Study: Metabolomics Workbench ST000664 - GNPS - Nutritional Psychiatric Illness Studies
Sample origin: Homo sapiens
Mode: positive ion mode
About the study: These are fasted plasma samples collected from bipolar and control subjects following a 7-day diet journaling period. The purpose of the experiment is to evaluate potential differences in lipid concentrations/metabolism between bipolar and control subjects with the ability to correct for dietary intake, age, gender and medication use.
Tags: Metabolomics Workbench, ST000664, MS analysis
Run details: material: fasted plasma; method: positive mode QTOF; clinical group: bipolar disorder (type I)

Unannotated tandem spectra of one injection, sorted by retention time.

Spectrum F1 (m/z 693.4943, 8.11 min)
mz=236.2379 int=7
mz=265.2498 int=2
mz=295.1978 int=9
mz=313.2009 int=5
mz=321.2094 int=52
mz=339.2224 int=9
mz=339.2892 int=24
mz=377.2344 int=23
mz=573.4403 int=2
mz=576.5666 int=17
mz=578.5193 int=3
mz=594.5504 int=4
mz=594.5891 int=8
mz=603.4315 int=3
mz=603.4850 int=3
mz=603.5359 int=15
mz=633.3698 int=3
mz=633.4706 int=100

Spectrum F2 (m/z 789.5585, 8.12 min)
mz=116.9689 int=6
mz=125.0004 int=3
mz=184.0734 int=100
mz=185.0768 int=12
mz=186.0757 int=4
mz=195.0354 int=95
mz=643.5313 int=2
mz=771.6545 int=2
mz=789.5649 int=28

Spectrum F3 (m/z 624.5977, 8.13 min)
mz=59.0625 int=20
mz=100.1118 int=3
mz=195.0376 int=7
mz=237.0876 int=22
mz=312.3279 int=3
mz=313.2800 int=4
mz=325.2753 int=33
mz=339.2905 int=19
mz=339.3063 int=7
mz=371.0625 int=5
mz=372.0529 int=3
mz=430.3711 int=7
mz=504.1444 int=3
mz=564.4448 int=7
mz=589.5268 int=54
mz=589.6042 int=3
mz=606.5209 int=6
mz=606.5701 int=9
mz=606.6022 int=19
mz=607.4250 int=4
mz=607.5508 int=5
mz=624.5946 int=100

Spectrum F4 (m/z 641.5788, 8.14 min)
mz=195.0377 int=3
mz=266.2551 int=1
mz=339.2899 int=12
mz=340.2930 int=31
mz=341.2973 int=35
mz=342.3005 int=18
mz=371.0525 int=2
mz=604.5419 int=4
mz=605.5404 int=4
mz=606.5433 int=100
mz=624.5555 int=8
mz=641.5800 int=51

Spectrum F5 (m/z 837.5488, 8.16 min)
mz=184.0733 int=3
mz=217.0179 int=24
mz=643.5276 int=100
mz=654.6145 int=19
mz=777.5988 int=1
mz=778.6048 int=40
mz=834.9877 int=1
mz=837.5538 int=28

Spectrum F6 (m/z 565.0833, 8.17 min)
mz=116.9691 int=3
mz=195.0356 int=25
mz=252.9600 int=1
mz=268.9501 int=4
mz=310.9957 int=4
mz=329.0074 int=12
mz=353.0485 int=3
mz=371.0560 int=100
mz=565.0846 int=10

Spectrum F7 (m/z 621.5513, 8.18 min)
mz=236.2378 int=1
mz=250.2512 int=2
mz=262.2530 int=19
mz=263.2561 int=16
mz=264.2692 int=2
mz=265.2609 int=2
mz=280.2643 int=4
mz=281.2674 int=3
mz=339.2921 int=7
mz=341.3563 int=1
mz=573.5751 int=2
mz=585.5831 int=8
mz=603.5895 int=100
mz=621.5504 int=8

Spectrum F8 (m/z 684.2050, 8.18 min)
mz=73.0472 int=1
mz=147.0669 int=1
mz=207.0325 int=3
mz=221.0862 int=4
mz=225.0424 int=1
mz=267.0020 int=3
mz=281.0509 int=4
mz=295.1039 int=1
mz=341.0169 int=17
mz=355.0705 int=12
mz=359.0258 int=1
mz=371.1069 int=1
mz=400.9851 int=3
mz=429.0889 int=26
mz=475.0049 int=2
mz=489.0524 int=2
mz=651.1421 int=1
mz=667.5317 int=1
mz=684.1992 int=100

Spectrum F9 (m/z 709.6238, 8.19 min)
mz=88.0776 int=11
mz=89.0807 int=3
mz=100.1112 int=2
mz=133.0914 int=2
mz=135.1138 int=1
mz=177.1151 int=2
mz=195.0359 int=2
mz=214.1499 int=1
mz=220.0858 int=2
mz=237.0750 int=1
mz=515.4396 int=9
mz=594.5486 int=6
mz=602.6142 int=5
mz=603.5205 int=1
mz=603.5690 int=3
mz=604.5884 int=5
mz=604.6185 int=2
mz=610.6089 int=2
mz=643.5111 int=2
mz=643.5563 int=4
mz=691.6285 int=1
mz=709.6176 int=100

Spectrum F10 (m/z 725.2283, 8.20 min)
mz=59.0629 int=15
mz=195.0356 int=7
mz=232.9899 int=6
mz=324.9202 int=7
mz=425.3177 int=4
mz=427.0095 int=50
mz=445.0208 int=5
mz=448.9786 int=9
mz=542.4856 int=6
mz=603.0319 int=35
mz=603.0646 int=8
mz=621.0386 int=94
mz=643.4976 int=13
mz=643.5280 int=61
mz=664.9871 int=27
mz=665.0387 int=8
mz=665.4818 int=7
mz=665.5298 int=4
mz=666.4534 int=5
mz=666.5106 int=12
mz=703.3563 int=3
mz=725.2324 int=100

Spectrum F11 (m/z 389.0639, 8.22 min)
mz=116.9684 int=29
mz=134.9793 int=4
mz=152.9884 int=2
mz=195.0366 int=100
mz=329.0098 int=2
mz=371.0544 int=22
mz=389.0646 int=8

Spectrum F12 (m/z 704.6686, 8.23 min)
mz=59.0627 int=12
mz=184.0733 int=10
mz=185.0754 int=1
mz=369.3627 int=1
mz=370.3499 int=2
mz=628.6080 int=3
mz=646.5900 int=1
mz=646.6175 int=1
mz=702.4365 int=1
mz=704.6679 int=100

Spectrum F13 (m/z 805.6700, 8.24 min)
mz=59.0628 int=4
mz=184.0737 int=100
mz=185.0774 int=29
mz=186.0794 int=7
mz=622.4782 int=10
mz=745.5454 int=4
mz=746.4779 int=6
mz=746.5068 int=5
mz=747.5786 int=4
mz=747.6215 int=5
mz=803.1423 int=5

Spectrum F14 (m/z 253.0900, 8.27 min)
mz=59.0629 int=40
mz=88.9377 int=3
mz=114.9527 int=3
mz=116.9682 int=69
mz=134.9785 int=6
mz=152.9896 int=2
mz=193.0032 int=1
mz=195.0363 int=100
mz=253.0897 int=11

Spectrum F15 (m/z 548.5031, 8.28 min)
mz=107.0493 int=17
mz=121.0640 int=1
mz=149.0594 int=41
mz=163.1119 int=7
mz=167.0699 int=20
mz=205.1221 int=4
mz=219.1736 int=3
mz=419.3506 int=83
mz=473.9008 int=1
mz=475.4120 int=100
mz=531.4774 int=13
mz=548.5005 int=65

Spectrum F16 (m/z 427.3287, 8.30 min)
mz=86.1009 int=1
mz=93.0710 int=1
mz=118.9178 int=2
mz=162.9466 int=17
mz=180.9619 int=2
mz=184.0706 int=1
mz=222.0222 int=6
mz=240.0329 int=1
mz=262.9788 int=1
mz=264.2660 int=14
mz=286.1975 int=1
mz=295.2010 int=1
mz=308.2072 int=1
mz=344.9891 int=1
mz=401.1822 int=1
mz=406.3473 int=1
mz=412.3183 int=1
mz=416.2854 int=1
mz=418.3210 int=30
mz=418.8174 int=2
mz=424.3449 int=2
mz=427.3278 int=100

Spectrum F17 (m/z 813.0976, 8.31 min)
mz=124.9982 int=5
mz=184.0736 int=100
mz=185.0698 int=2
mz=185.0862 int=3
mz=278.2845 int=3
mz=626.5555 int=2
mz=628.5566 int=2
mz=632.6105 int=3
mz=632.6405 int=11
mz=778.6114 int=14
mz=787.6161 int=2
mz=788.5769 int=3
mz=788.6352 int=7
mz=794.6806 int=14
mz=795.6671 int=3
mz=795.7228 int=3
mz=808.6077 int=2
mz=809.5792 int=5
mz=809.6534 int=18
mz=810.5861 int=2
mz=810.6147 int=6
mz=810.6785 int=5

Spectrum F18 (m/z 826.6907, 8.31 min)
mz=184.0737 int=27
mz=614.6193 int=2
mz=632.6256 int=1
mz=654.6088 int=18
mz=655.6202 int=2
mz=767.5936 int=1
mz=778.6063 int=33
mz=779.6047 int=3
mz=797.6835 int=1
mz=815.6986 int=100
mz=816.6993 int=11

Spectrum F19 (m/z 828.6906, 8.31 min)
mz=184.0724 int=16
mz=185.0775 int=2
mz=195.0378 int=1
mz=252.2703 int=1
mz=264.2679 int=8
mz=384.3825 int=1
mz=618.6239 int=4
mz=630.6166 int=20
mz=632.6258 int=4
mz=648.6262 int=24
mz=654.6148 int=1
mz=655.6030 int=1
mz=656.5961 int=1
mz=666.6350 int=2
mz=778.6091 int=1
mz=810.6760 int=60
mz=815.7030 int=3
mz=816.6881 int=3
mz=817.6893 int=2
mz=817.7157 int=2
mz=818.7142 int=2
mz=828.6869 int=100

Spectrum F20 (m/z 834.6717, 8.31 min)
mz=184.0715 int=2
mz=361.2721 int=3
mz=392.3931 int=1
mz=474.3653 int=3
mz=518.8591 int=1
mz=614.6240 int=5
mz=632.6344 int=6
mz=633.6348 int=1
mz=651.5323 int=1
mz=693.6190 int=3
mz=750.5250 int=1
mz=775.5022 int=1
mz=776.6484 int=2
mz=794.5734 int=2
mz=805.1398 int=5
mz=805.6373 int=1
mz=815.7059 int=1
mz=816.6856 int=1
mz=831.9875 int=1
mz=832.4936 int=1
mz=834.6708 int=100

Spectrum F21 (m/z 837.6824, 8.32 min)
mz=632.6323 int=1
mz=654.6136 int=15
mz=778.6050 int=28
mz=834.9938 int=1
mz=837.6761 int=100

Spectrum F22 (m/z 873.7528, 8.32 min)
mz=184.0737 int=18
mz=797.6803 int=1
mz=815.6959 int=100
mz=873.7484 int=15

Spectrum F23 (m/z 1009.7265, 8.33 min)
mz=184.0731 int=13
mz=815.6970 int=100
mz=1009.7251 int=22

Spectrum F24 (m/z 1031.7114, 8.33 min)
mz=282.2790 int=1
mz=308.2954 int=1
mz=654.6141 int=3
mz=778.5989 int=13
mz=815.7067 int=1
mz=837.6799 int=100
mz=1014.7623 int=2
mz=1014.8017 int=2
mz=1031.7001 int=20

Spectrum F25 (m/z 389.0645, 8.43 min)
mz=116.9686 int=28
mz=134.9785 int=5
mz=152.9893 int=2
mz=195.0366 int=100
mz=329.0087 int=1
mz=371.0561 int=20
mz=389.0653 int=7

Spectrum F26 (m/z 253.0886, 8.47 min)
mz=59.0634 int=48
mz=88.9377 int=4
mz=114.9531 int=3
mz=116.9687 int=80
mz=134.9786 int=7
mz=152.9888 int=3
mz=195.0371 int=100
mz=253.0899 int=12

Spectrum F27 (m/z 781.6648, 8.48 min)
mz=59.0628 int=5
mz=184.0726 int=2
mz=306.2805 int=6
mz=361.2827 int=4
mz=385.2701 int=2
mz=404.3206 int=3
mz=405.3286 int=2
mz=598.4861 int=3
mz=598.5219 int=2
mz=598.5599 int=2
mz=619.5339 int=2
mz=640.5880 int=2
mz=721.4627 int=2
mz=721.5020 int=2
mz=721.5355 int=10
mz=721.5850 int=12
mz=722.4705 int=4
mz=722.4904 int=2
mz=722.5526 int=4
mz=764.5208 int=12
mz=764.6339 int=2
mz=781.6612 int=100

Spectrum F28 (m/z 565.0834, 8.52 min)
mz=116.9690 int=3
mz=159.0136 int=1
mz=195.0362 int=29
mz=252.9595 int=1
mz=268.9528 int=3
mz=295.0021 int=1
mz=310.9986 int=6
mz=329.0084 int=14
mz=353.0429 int=3
mz=371.0541 int=100
mz=565.0837 int=12

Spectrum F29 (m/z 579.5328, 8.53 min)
mz=253.2512 int=1
mz=284.2951 int=21
mz=561.4021 int=1
mz=577.6900 int=1
mz=579.5337 int=100

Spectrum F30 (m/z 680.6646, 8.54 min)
mz=59.0630 int=21
mz=264.2695 int=2
mz=369.3567 int=1
mz=381.3050 int=1
mz=383.3133 int=1
mz=415.3590 int=1
mz=417.3669 int=1
mz=427.0090 int=1
mz=495.2625 int=3
mz=495.2874 int=1
mz=551.3291 int=5
mz=604.6003 int=6
mz=607.3879 int=6
mz=607.4197 int=1
mz=621.0419 int=2
mz=622.4581 int=5
mz=622.6367 int=1
mz=663.4514 int=18
mz=670.6066 int=1
mz=670.6444 int=1
mz=678.4695 int=1
mz=680.6666 int=100

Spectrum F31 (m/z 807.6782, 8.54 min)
mz=59.0627 int=6
mz=184.0731 int=9
mz=185.0763 int=1
mz=430.3328 int=3
mz=431.3389 int=2
mz=624.5032 int=3
mz=624.5452 int=1
mz=645.5697 int=1
mz=645.5918 int=2
mz=701.5065 int=2
mz=747.4929 int=2
mz=747.5084 int=1
mz=747.5477 int=2
mz=747.5912 int=12
mz=748.4863 int=1
mz=748.5375 int=1
mz=748.5659 int=2
mz=748.6008 int=2
mz=772.4639 int=1
mz=790.5314 int=1
mz=805.0679 int=2
mz=807.6801 int=100

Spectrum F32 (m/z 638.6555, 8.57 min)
mz=59.0618 int=15
mz=271.2177 int=2
mz=280.3001 int=3
mz=298.3150 int=2
mz=336.3538 int=4
mz=337.2821 int=2
mz=339.2882 int=45
mz=339.3318 int=2
mz=341.3087 int=3
mz=365.2852 int=2
mz=369.3452 int=3
mz=473.7968 int=2
mz=509.1815 int=4
mz=603.5314 int=86
mz=620.6165 int=6
mz=620.6322 int=2
mz=621.3009 int=13
mz=621.3229 int=11
mz=621.5443 int=9
mz=621.5820 int=4
mz=636.5706 int=2
mz=638.6514 int=100

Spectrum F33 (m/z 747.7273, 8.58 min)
mz=184.0720 int=5
mz=252.2722 int=2
mz=262.2546 int=7
mz=264.2665 int=15
mz=282.2769 int=4
mz=369.3522 int=6
mz=370.3608 int=3
mz=370.3856 int=1
mz=430.3257 int=2
mz=430.3403 int=2
mz=430.3645 int=2
mz=431.3404 int=4
mz=579.5333 int=3
mz=600.6042 int=2
mz=612.6050 int=12
mz=630.6173 int=100
mz=639.5634 int=1
mz=646.5350 int=1
mz=648.6299 int=40
mz=687.5690 int=2
mz=687.6097 int=2
mz=747.7277 int=17

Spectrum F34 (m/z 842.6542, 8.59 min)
mz=116.9690 int=7
mz=152.9860 int=2
mz=184.0745 int=31
mz=184.0974 int=3
mz=185.0773 int=5
mz=195.0353 int=100
mz=630.5954 int=2
mz=630.6359 int=2
mz=644.6434 int=2
mz=648.5825 int=3
mz=662.6445 int=2
mz=670.5862 int=3
mz=701.6512 int=5
mz=783.5291 int=3
mz=784.5745 int=11
mz=784.6356 int=3
mz=824.6865 int=5
mz=824.7244 int=4
mz=825.6293 int=3
mz=832.5885 int=2
mz=839.9987 int=4

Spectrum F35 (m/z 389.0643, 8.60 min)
mz=116.9684 int=29
mz=134.9778 int=4
mz=152.9888 int=2
mz=195.0367 int=100
mz=329.0072 int=2
mz=371.0547 int=22
mz=389.0642 int=7

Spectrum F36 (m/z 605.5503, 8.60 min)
mz=59.0626 int=1
mz=123.1194 int=1
mz=149.1351 int=1
mz=195.0314 int=2
mz=215.1396 int=1
mz=217.0170 int=18
mz=223.0562 int=1
mz=236.2417 int=4
mz=237.2398 int=4
mz=258.2083 int=1
mz=264.2756 int=2
mz=265.2736 int=3
mz=271.2052 int=2
mz=279.1164 int=1
mz=335.1617 int=1
mz=341.3027 int=1
mz=411.0452 int=15
mz=412.0350 int=1
mz=494.8130 int=1
mz=587.5978 int=5
mz=603.6066 int=1
mz=605.5579 int=100

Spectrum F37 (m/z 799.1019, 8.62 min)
mz=59.0624 int=7
mz=184.0725 int=1
mz=217.0181 int=61
mz=393.0409 int=4
mz=409.7807 int=1
mz=411.0464 int=100
mz=587.0595 int=12
mz=605.0781 int=31
mz=781.0837 int=2
mz=781.1152 int=1
mz=796.7354 int=1
mz=799.1055 int=16

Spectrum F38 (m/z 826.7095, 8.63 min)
mz=116.9705 int=1
mz=184.0733 int=3
mz=195.0361 int=14
mz=252.2668 int=2
mz=264.2684 int=18
mz=278.2872 int=2
mz=282.2791 int=3
mz=616.6443 int=2
mz=628.6321 int=13
mz=630.6411 int=1
mz=630.6608 int=1
mz=646.6474 int=43
mz=664.6509 int=7
mz=766.5031 int=1
mz=808.6971 int=100
mz=826.7000 int=63

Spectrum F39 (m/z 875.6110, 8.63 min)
mz=100.1128 int=4
mz=116.9675 int=4
mz=184.0698 int=8
mz=195.0363 int=100
mz=253.0901 int=5
mz=518.4666 int=4
mz=574.5038 int=7
mz=576.5115 int=14
mz=578.4973 int=5
mz=601.5124 int=9
mz=602.5176 int=4
mz=623.3932 int=5
mz=678.6487 int=10
mz=696.6880 int=29
mz=808.4463 int=5
mz=816.5707 int=8
mz=816.6075 int=4
mz=817.7014 int=30
mz=826.4932 int=8
mz=840.5402 int=6
mz=857.5982 int=11
mz=858.7417 int=17

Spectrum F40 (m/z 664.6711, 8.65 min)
mz=59.0631 int=14
mz=266.2842 int=1
mz=278.2851 int=3
mz=279.2920 int=4
mz=280.2865 int=2
mz=280.3025 int=1
mz=370.3519 int=1
mz=439.2098 int=1
mz=495.2665 int=1
mz=496.2734 int=2
mz=552.3297 int=1
mz=588.6052 int=1
mz=605.0619 int=1
mz=606.5934 int=1
mz=606.6207 int=2
mz=608.3957 int=2
mz=628.6328 int=2
mz=629.5451 int=3
mz=646.6378 int=21
mz=647.5506 int=2
mz=647.6724 int=1
mz=664.6691 int=100

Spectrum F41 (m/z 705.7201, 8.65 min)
mz=59.0663 int=2
mz=100.1131 int=1
mz=184.0728 int=8
mz=185.0738 int=4
mz=266.2847 int=16
mz=284.3003 int=6
mz=337.2412 int=4
mz=340.3554 int=9
mz=369.3459 int=2
mz=369.3645 int=7
mz=588.6010 int=18
mz=606.6125 int=100
mz=646.6011 int=1
mz=647.6142 int=2
mz=688.5562 int=1
mz=705.7108 int=8
mz=705.7276 int=11

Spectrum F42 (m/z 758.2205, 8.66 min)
mz=147.0642 int=1
mz=184.0741 int=10
mz=207.0295 int=1
mz=221.0846 int=4
mz=266.9945 int=1
mz=281.0493 int=18
mz=282.2832 int=1
mz=295.1022 int=1
mz=299.0621 int=1
mz=326.9713 int=1
mz=341.0183 int=7
mz=355.0724 int=5
mz=359.0338 int=1
mz=361.2739 int=1
mz=415.0356 int=5
mz=429.0870 int=9
mz=474.9962 int=1
mz=503.1027 int=11
mz=741.1880 int=1
mz=755.7852 int=1
mz=758.2199 int=100

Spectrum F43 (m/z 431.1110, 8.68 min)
mz=116.9681 int=15
mz=134.9785 int=3
mz=152.9896 int=1
mz=195.0355 int=64
mz=237.0815 int=100
mz=371.0568 int=1
mz=431.1089 int=9

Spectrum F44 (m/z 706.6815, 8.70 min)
mz=59.0626 int=13
mz=184.0707 int=1
mz=333.2848 int=2
mz=339.2807 int=2
mz=367.3497 int=3
mz=385.3465 int=40
mz=407.3094 int=2
mz=433.3400 int=2
mz=435.3480 int=3
mz=547.4544 int=3
mz=547.4728 int=2
mz=589.5797 int=3
mz=591.5656 int=2
mz=607.6132 int=3
mz=607.6308 int=3
mz=630.6212 int=5
mz=646.5703 int=2
mz=647.5306 int=6
mz=671.5519 int=2
mz=689.5682 int=2
mz=689.5787 int=4
mz=706.6788 int=100

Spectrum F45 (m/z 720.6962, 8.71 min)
mz=59.0623 int=9
mz=184.0716 int=3
mz=296.2888 int=1
mz=335.2246 int=1
mz=369.3487 int=10
mz=370.3653 int=1
mz=371.3505 int=1
mz=576.4703 int=1
mz=579.5338 int=26
mz=590.4711 int=3
mz=605.5198 int=1
mz=605.5563 int=1
mz=632.6408 int=1
mz=633.6274 int=1
mz=633.6605 int=1
mz=644.6177 int=3
mz=644.6464 int=1
mz=644.6804 int=1
mz=702.5470 int=1
mz=703.5611 int=5
mz=718.3990 int=2
mz=720.6913 int=100

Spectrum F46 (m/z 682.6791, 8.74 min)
mz=59.0632 int=10
mz=184.0778 int=1
mz=369.3521 int=4
mz=370.3671 int=3
mz=383.3281 int=2
mz=496.2722 int=1
mz=497.2784 int=6
mz=552.3248 int=2
mz=552.3672 int=1
mz=553.3302 int=2
mz=606.6188 int=1
mz=609.3951 int=9
mz=619.6216 int=9
mz=624.6277 int=3
mz=637.6152 int=4
mz=647.5771 int=3
mz=647.6200 int=1
mz=664.6505 int=2
mz=665.4147 int=2
mz=665.4497 int=9
mz=665.4744 int=16
mz=682.6796 int=100

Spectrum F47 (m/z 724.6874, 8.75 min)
mz=59.0624 int=6
mz=264.2679 int=17
mz=265.2702 int=10
mz=321.2340 int=6
mz=369.3509 int=91
mz=370.3560 int=53
mz=371.3615 int=35
mz=427.0109 int=8
mz=601.6118 int=8
mz=603.0118 int=7
mz=609.5756 int=6
mz=618.6141 int=14
mz=619.6180 int=64
mz=619.6465 int=21
mz=625.6246 int=11
mz=637.6332 int=26
mz=658.6099 int=8
mz=689.5770 int=8
mz=689.6032 int=7
mz=706.6669 int=6
mz=707.5926 int=7
mz=724.6873 int=100

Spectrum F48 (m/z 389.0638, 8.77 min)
mz=116.9683 int=30
mz=134.9789 int=5
mz=152.9892 int=2
mz=195.0366 int=100
mz=329.0102 int=2
mz=371.0544 int=23
mz=389.0643 int=7

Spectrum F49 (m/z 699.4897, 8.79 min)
mz=135.1170 int=3
mz=147.1169 int=5
mz=148.1231 int=2
mz=161.1314 int=4
mz=233.2253 int=3
mz=243.2123 int=3
mz=259.2376 int=2
mz=260.2439 int=2
mz=295.2311 int=5
mz=368.3433 int=3
mz=369.3518 int=72
mz=370.3539 int=100
mz=372.3614 int=2
mz=492.4718 int=3
mz=564.4875 int=4
mz=579.5353 int=23
mz=601.5151 int=28
mz=646.5362 int=2
mz=646.5692 int=9
mz=664.5641 int=16
mz=682.5917 int=4
mz=699.4875 int=89

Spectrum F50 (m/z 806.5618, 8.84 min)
mz=125.0021 int=1
mz=184.0734 int=14
mz=533.4185 int=1
mz=623.4852 int=1
mz=623.5272 int=1
mz=650.4313 int=1
mz=706.4686 int=1
mz=721.4637 int=2
mz=743.4329 int=2
mz=743.4619 int=3
mz=744.4475 int=1
mz=746.4935 int=1
mz=746.5424 int=1
mz=747.4769 int=1
mz=747.5173 int=1
mz=771.6528 int=1
mz=789.6688 int=1
mz=803.9535 int=1
mz=806.5607 int=100

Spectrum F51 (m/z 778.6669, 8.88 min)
mz=100.1126 int=7
mz=193.0161 int=2
mz=206.9957 int=1
mz=209.0125 int=1
mz=221.0488 int=10
mz=237.0449 int=2
mz=310.3099 int=1
mz=369.3563 int=1
mz=387.2878 int=1
mz=461.2964 int=2
mz=473.3319 int=11
mz=491.3460 int=3
mz=575.4941 int=1
mz=713.5634 int=2
mz=718.5903 int=2
mz=725.6035 int=4
mz=731.5871 int=2
mz=743.6200 int=31
mz=761.6097 int=3
mz=761.6376 int=5
mz=776.1910 int=1
mz=778.6627 int=100

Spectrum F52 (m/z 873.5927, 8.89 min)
mz=59.0646 int=4
mz=116.9676 int=5
mz=184.0735 int=33
mz=185.0781 int=4
mz=195.0356 int=72
mz=253.0948 int=6
mz=813.4223 int=6
mz=813.4465 int=2
mz=813.5524 int=8
mz=815.4482 int=5
mz=815.6839 int=9
mz=838.7098 int=2
mz=855.7069 int=3
mz=870.9116 int=3
mz=873.5913 int=100

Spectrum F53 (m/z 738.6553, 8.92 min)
mz=59.0626 int=9
mz=100.1130 int=4
mz=264.2699 int=20
mz=265.2739 int=12
mz=283.2795 int=3
mz=369.3499 int=4
mz=580.5376 int=15
mz=603.6239 int=3
mz=615.6208 int=6
mz=621.6295 int=5
mz=632.6389 int=14
mz=633.6400 int=100
mz=639.6505 int=22
mz=650.6388 int=3
mz=651.6484 int=28
mz=685.5596 int=3
mz=694.6029 int=3
mz=703.5800 int=4
mz=720.6417 int=3
mz=720.6829 int=4
mz=721.5948 int=6
mz=736.2319 int=3

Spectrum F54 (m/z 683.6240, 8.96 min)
mz=59.0619 int=7
mz=367.3317 int=8
mz=368.3397 int=8
mz=383.3104 int=8
mz=384.3199 int=19
mz=385.3453 int=18
mz=385.3576 int=12
mz=386.3530 int=34
mz=409.3276 int=15
mz=410.3349 int=17
mz=411.3303 int=6
mz=437.3357 int=9
mz=550.4893 int=9
mz=577.5217 int=4
mz=578.5184 int=16
mz=585.5591 int=4
mz=638.4434 int=4
mz=638.6573 int=4
mz=665.6619 int=32
mz=666.4570 int=17
mz=666.6324 int=5
mz=672.6278 int=100

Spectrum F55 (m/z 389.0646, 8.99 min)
mz=116.9680 int=29
mz=134.9781 int=4
mz=152.9887 int=2
mz=195.0360 int=100
mz=329.0053 int=2
mz=371.0542 int=22
mz=389.0651 int=8

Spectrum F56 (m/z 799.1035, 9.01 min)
mz=217.0185 int=59
mz=393.0339 int=2
mz=411.0470 int=100
mz=587.0547 int=6
mz=605.0685 int=37
mz=694.6221 int=1
mz=781.0825 int=3
mz=799.1138 int=12

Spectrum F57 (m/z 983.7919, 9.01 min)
mz=139.0765 int=2
mz=193.0865 int=2
mz=217.1439 int=2
mz=289.3008 int=2
mz=307.2952 int=5
mz=307.3143 int=1
mz=403.3493 int=2
mz=417.3820 int=2
mz=427.3566 int=3
mz=429.3691 int=28
mz=445.3661 int=100
mz=463.3820 int=2
mz=485.3886 int=3
mz=485.4185 int=3
mz=503.4067 int=12
mz=789.6053 int=13
mz=789.6373 int=7
mz=810.6102 int=2
mz=875.6538 int=2
mz=923.6061 int=3
mz=981.3729 int=2
mz=983.7999 int=82

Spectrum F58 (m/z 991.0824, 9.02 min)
mz=184.0803 int=1
mz=427.0081 int=6
mz=603.0188 int=80
mz=603.0457 int=29
mz=632.6223 int=5
mz=797.0493 int=100
mz=972.8387 int=3
mz=973.0582 int=33
mz=973.1244 int=6

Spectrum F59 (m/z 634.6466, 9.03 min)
mz=264.2700 int=1
mz=265.2704 int=1
mz=266.2842 int=13
mz=268.2978 int=10
mz=284.2948 int=3
mz=286.3115 int=1
mz=366.3665 int=1
mz=368.3883 int=6
mz=616.6360 int=32
mz=632.6230 int=1
mz=634.6484 int=100

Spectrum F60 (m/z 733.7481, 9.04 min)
mz=100.1122 int=1
mz=184.0721 int=2
mz=266.2832 int=8
mz=268.3021 int=3
mz=284.2931 int=2
mz=286.3076 int=1
mz=368.3853 int=3
mz=550.4856 int=2
mz=616.6382 int=18
mz=634.6451 int=100
mz=673.6325 int=1
mz=733.7529 int=19

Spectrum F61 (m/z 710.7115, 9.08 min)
mz=59.0628 int=12
mz=341.2101 int=1
mz=551.4949 int=1
mz=634.6559 int=2
mz=647.6586 int=1
mz=652.6601 int=3
mz=652.6931 int=1
mz=708.4504 int=1
mz=710.7099 int=100

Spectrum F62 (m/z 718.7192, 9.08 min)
mz=59.0624 int=12
mz=81.0724 int=2
mz=97.0747 int=2
mz=184.0747 int=24
mz=189.1721 int=4
mz=247.2377 int=5
mz=259.2366 int=5
mz=337.2655 int=3
mz=337.2836 int=6
mz=339.2850 int=3
mz=369.3535 int=37
mz=683.5917 int=17
mz=700.6176 int=9
mz=701.4949 int=2
mz=701.5656 int=13
mz=701.6027 int=100

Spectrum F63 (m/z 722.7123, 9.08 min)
mz=59.0627 int=12
mz=278.2886 int=1
mz=308.3023 int=1
mz=337.2447 int=1
mz=369.3487 int=6
mz=370.3558 int=2
mz=398.2751 int=1
mz=607.5634 int=2
mz=623.6394 int=1
mz=623.6658 int=1
mz=628.6370 int=1
mz=635.6547 int=6
mz=646.6309 int=2
mz=646.6577 int=3
mz=664.6738 int=1
mz=687.6641 int=1
mz=704.6722 int=1
mz=704.6949 int=1
mz=705.4965 int=3
mz=705.5753 int=1
mz=705.5969 int=1
mz=722.7143 int=100
